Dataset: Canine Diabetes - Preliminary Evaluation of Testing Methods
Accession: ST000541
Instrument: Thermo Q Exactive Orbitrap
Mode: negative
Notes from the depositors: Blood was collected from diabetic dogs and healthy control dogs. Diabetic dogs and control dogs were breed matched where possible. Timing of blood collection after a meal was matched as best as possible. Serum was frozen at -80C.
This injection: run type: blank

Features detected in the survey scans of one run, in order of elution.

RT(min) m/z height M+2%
1.23 197.940 2.6e4 -
1.24 92.007 1.4e5 -
1.24 231.955 4.3e4 -
1.24 226.978 4.2e4 -
1.24 211.981 3.2e4 -
1.24 248.960 1.1e5 -
1.24 101.007 4.0e4 -
1.25 130.015 1.5e5 -
1.25 186.002 2.3e4 -
1.25 202.980 2.7e4 -
1.25 155.010 2.6e4 -
1.25 103.003 1.2e5 -
1.25 146.010 5.0e4 -
1.25 201.015 3.6e4 -
1.25 138.031 2.6e4 -
1.25 182.897 2.6e4 -
1.26 258.915 4.6e4 -
1.26 316.948 2.7e4 -
1.27 158.009 2.5e4 -
1.28 84.009 9.5e4 -
1.28 137.036 2.5e4 -
1.28 155.991 2.3e4 -
1.28 89.075 1.2e5 -
1.28 88.899 1.2e5 -
1.28 228.941 2.8e4 -
1.29 89.077 5.5e4 -
1.29 127.999 3.7e4 -
1.29 141.030 3.3e4 -
1.30 308.915 3.8e4 -
1.32 123.902 2.9e4 -
1.32 113.035 2.3e4 -
1.32 103.999 2.4e4 -
1.32 90.980 2.3e4 -
1.32 89.075 1.5e5 -
1.32 88.899 1.4e5 -
1.32 226.928 3.1e4 -
1.33 86.007 2.8e4 -
1.33 174.004 2.8e4 -
1.35 97.004 4.1e4 -
1.35 142.975 2.3e4 -
1.35 186.917 2.8e4 -
1.36 89.076 1.3e5 -
1.36 88.901 1.0e5 -
1.36 204.957 2.6e4 -
1.37 84.009 7.1e4 -
1.40 118.992 2.9e4 -
1.40 196.941 2.5e4 -
1.40 242.906 2.4e4 -
1.41 89.075 1.4e5 -
1.42 99.008 2.9e4 -
1.43 206.973 5.0e4 -
1.43 170.871 2.5e4 -
1.44 92.007 1.4e5 -
1.45 89.075 1.0e5 -
1.46 88.901 7.5e4 -
1.46 182.897 2.4e4 -
1.47 156.963 4.7e4 -
1.47 176.936 8.4e4 -
1.47 334.877 2.9e4 -
1.49 88.899 8.6e4 -
1.50 346.887 2.5e4 -
1.50 170.871 2.3e4 -
1.52 299.918 2.7e4 -
1.52 310.932 3.5e4 -
1.52 88.899 1.0e5 -
1.52 316.948 2.6e4 -
1.52 171.910 2.3e4 -
1.53 89.075 1.5e5 -
1.53 88.901 1.0e5 -
1.57 89.075 1.0e5 -
1.58 440.886 2.9e4 -
1.59 100.988 1.3e5 -
1.61 156.895 2.5e4 -
1.61 242.906 2.3e4 -
1.62 227.900 2.8e4 -
1.62 127.999 2.5e4 -
1.63 118.992 2.8e4 -
1.63 84.009 5.6e4 -
1.64 142.975 2.4e4 -
1.65 92.007 1.4e5 -
1.65 117.019 3.5e4 -
1.65 100.988 1.4e5 -
1.65 310.917 2.7e4 -
1.66 89.075 9.8e4 -
1.67 89.077 6.0e4 -
1.67 88.901 6.0e4 -
1.67 182.896 2.4e4 -
1.68 111.020 2.3e4 -
1.70 434.869 2.5e4 -
1.70 419.906 2.3e4 -
1.71 244.928 3.2e4 -
1.71 266.945 2.5e4 -
1.72 88.901 1.2e5 -
1.72 524.863 2.3e4 -
1.73 229.963 3.0e4 -
1.73 88.899 1.5e5 -
1.73 446.899 2.3e4 -
1.73 186.917 2.5e4 -
1.74 89.077 1.0e5 -
1.75 118.992 2.5e4 -
